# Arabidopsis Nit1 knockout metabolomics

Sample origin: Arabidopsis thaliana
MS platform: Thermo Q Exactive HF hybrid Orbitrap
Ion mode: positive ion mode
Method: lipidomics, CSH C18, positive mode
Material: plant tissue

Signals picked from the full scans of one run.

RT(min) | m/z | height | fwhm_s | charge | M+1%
12.59 | 279.145 | 6.3e5 | 8 | - | -
12.62 | 214.074 | 8.6e5 | 25 | - | -
12.62 | 130.162 | 7.8e5 | 2 | - | -
12.64 | 279.178 | 8.5e5 | 43 | - | -
12.64 | 279.174 | 7.7e5 | 5 | - | -
12.66 | 277.911 | 5.6e5 | 14 | - | -
12.66 | 323.197 | 1.2e6 | 21 | - | -
12.66 | 435.322 | 5.0e5 | 16 | 1 | 21
12.67 | 413.267 | 4.6e6 | 11 | 1 | 27
12.68 | 236.072 | 3.1e6 | 22 | 1 | 10
12.68 | 144.175 | 1.2e6 | 42 | - | -
12.68 | 283.275 | 5.1e5 | 47 | 1 | 17
12.69 | 206.894 | 5.7e5 | 3 | - | -
12.69 | 216.923 | 2.7e6 | 3 | 1 | 3
12.69 | 156.113 | 1.9e6 | 20 | 1 | 9
12.69 | 129.102 | 8.3e5 | 13 | 1 | 6
12.70 | 247.167 | 2.5e6 | 3 | 1 | 15
12.70 | 430.914 | 2.5e6 | 2 | - | -
12.70 | 362.927 | 2.4e6 | 2 | - | -
12.70 | 317.115 | 2.2e6 | 3 | 1 | 18
12.70 | 498.902 | 1.3e6 | 2 | - | -
12.70 | 158.964 | 1.2e6 | 3 | - | -
12.70 | 352.898 | 1.1e6 | 2 | - | -
12.70 | 420.885 | 1.1e6 | 2 | - | -
12.70 | 294.939 | 9.9e5 | 2 | - | -
12.70 | 488.873 | 8.7e5 | 2 | - | -
12.70 | 566.890 | 8.6e5 | 2 | - | -
12.70 | 556.861 | 6.5e5 | 2 | - | -
12.70 | 429.241 | 6.3e5 | 2 | - | -
12.70 | 624.848 | 5.3e5 | 2 | - | -
12.71 | 242.121 | 2.1e6 | 4 | 1 | 11
12.71 | 300.145 | 2.9e6 | 5 | - | -
12.71 | 258.098 | 1.5e6 | 5 | - | -
12.71 | 200.074 | 1.1e6 | 4 | - | -
12.72 | 187.058 | 1.8e6 | 4 | 1 | 16
12.72 | 198.957 | 1.2e6 | 2 | - | -
12.72 | 284.994 | 1.1e6 | 2 | - | -
12.72 | 146.165 | 5.8e5 | 2 | - | -
12.73 | 128.954 | 2.2e6 | 2 | - | -
12.73 | 264.929 | 5.7e5 | 3 | - | -
12.75 | 226.952 | 4.3e6 | 5 | - | -
12.75 | 362.927 | 1.1e6 | 4 | - | -
12.75 | 430.914 | 8.6e5 | 4 | - | -
12.75 | 294.939 | 7.1e5 | 4 | - | -
12.75 | 230.141 | 6.8e5 | 8 | 1 | 15
12.75 | 420.886 | 5.8e5 | 4 | - | -
12.75 | 352.898 | 5.7e5 | 4 | - | -
12.76 | 252.046 | 7.3e5 | 11 | 1 | 5
12.77 | 258.150 | 5.6e5 | 8 | - | -
12.78 | 163.133 | 1.5e6 | 6 | - | -
12.78 | 164.921 | 8.7e5 | 13 | - | -
12.90 | 163.133 | 1.4e6 | 5 | - | -
